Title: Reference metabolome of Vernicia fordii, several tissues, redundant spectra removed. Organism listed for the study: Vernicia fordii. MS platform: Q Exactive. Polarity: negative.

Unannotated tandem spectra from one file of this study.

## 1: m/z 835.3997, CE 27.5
High [> 50 %]: 71.0128
Mid [10–50 %]: 211.1341; 209.1185; 227.1292; 397.1362; 59.0127; 225.1135; 89.0234; 207.1026; 101.0236; 171.1024; 199.1341; 61.9872; 201.1132; 817.3896
Low [≤ 10 %]: 125.0237; 415.1458; 113.0236; 85.0285; 835.4002; 163.1123; 109.0651; 73.0284; 799.3793; 183.1390; 179.0558; 119.0344; 87.0078; 97.0287; 818.3944; 83.0492; 235.0823; 221.0657; 401.2328; 181.1232; 379.1253

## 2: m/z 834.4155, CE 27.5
High [> 50 %]: 61.9872

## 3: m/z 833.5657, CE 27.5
High [> 50 %]: 327.2184
Mid [10–50 %]: 211.1339; 229.1447; 171.1024
Low [≤ 10 %]: 328.2219; 209.1183; 85.0285

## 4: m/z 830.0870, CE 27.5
High [> 50 %]: 300.9996
Mid [10–50 %]: 275.0204; 229.0145
Low [≤ 10 %]: 302.0029; 257.0097; 201.0192; 173.0241; 830.0867; 299.9917; 273.0049; 163.0396; 145.0289; 528.0797

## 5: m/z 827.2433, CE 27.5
High [> 50 %]: 125.0237; 169.0138; 827.2416
Mid [10–50 %]: 123.0080; 675.2311; 107.0130; 657.2206; 505.2096; 168.0059
Low [≤ 10 %]: 95.0129; 139.0029; 140.0110; 166.9984; 211.0248; 523.2192; 151.0032; 111.0079; 97.0285; 170.0170; 126.0271; 137.0237; 71.0127; 124.0166; 161.0239; 676.2383

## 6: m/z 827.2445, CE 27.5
High [> 50 %]: 827.2427; 125.0237; 169.0139
Mid [10–50 %]: 123.0081; 168.0060; 107.0130
Low [≤ 10 %]: 139.0032; 151.0031; 140.0110; 211.0247; 111.0079; 124.0161; 95.0129; 183.0297; 347.1511; 71.0127; 289.0728; 166.9984; 271.0454; 109.0287; 675.2302; 136.9873; 165.0553; 313.0580; 137.0238; 170.0175; 97.0287; 161.0242; 127.0028; 509.2033; 361.1654; 505.1534; 67.0178; 657.2191

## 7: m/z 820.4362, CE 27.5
High [> 50 %]: 61.9872

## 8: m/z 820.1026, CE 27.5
High [> 50 %]: 273.0047; 546.0902; 300.9995
Mid [10–50 %]: 245.0093; 217.0141; 275.0203; 189.0191; 244.0016; 247.0251; 547.0936
Low [≤ 10 %]: 291.0151; 274.0084; 133.0289; 216.0065; 302.0030; 229.0146; 161.0240; 145.0290; 173.0240; 257.0094; 201.0191

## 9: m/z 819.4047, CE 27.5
High [> 50 %]: 209.1183; 211.1339
Mid [10–50 %]: 397.1360; 59.0127; 71.0127; 89.0234; 227.1291; 101.0235
Low [≤ 10 %]: 415.1466; 113.0236; 379.1255; 210.1216; 125.0236; 83.0492; 183.1387; 212.1376; 163.1124; 179.0558; 235.0825; 85.0284; 87.0078; 119.0343; 161.0451

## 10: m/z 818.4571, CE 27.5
High [> 50 %]: 61.9872

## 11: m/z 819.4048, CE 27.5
High [> 50 %]: 209.1183; 211.1339
Mid [10–50 %]: 397.1360; 227.1291; 59.0127; 71.0127; 89.0234; 101.0235
Low [≤ 10 %]: 415.1469; 113.0237; 379.1252; 125.0237; 210.1218; 183.1387; 83.0492; 212.1374; 235.0826; 163.1123; 87.0078; 85.0284; 119.0343; 179.0560; 398.1394; 609.2776

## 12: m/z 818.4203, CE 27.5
High [> 50 %]: 61.9872
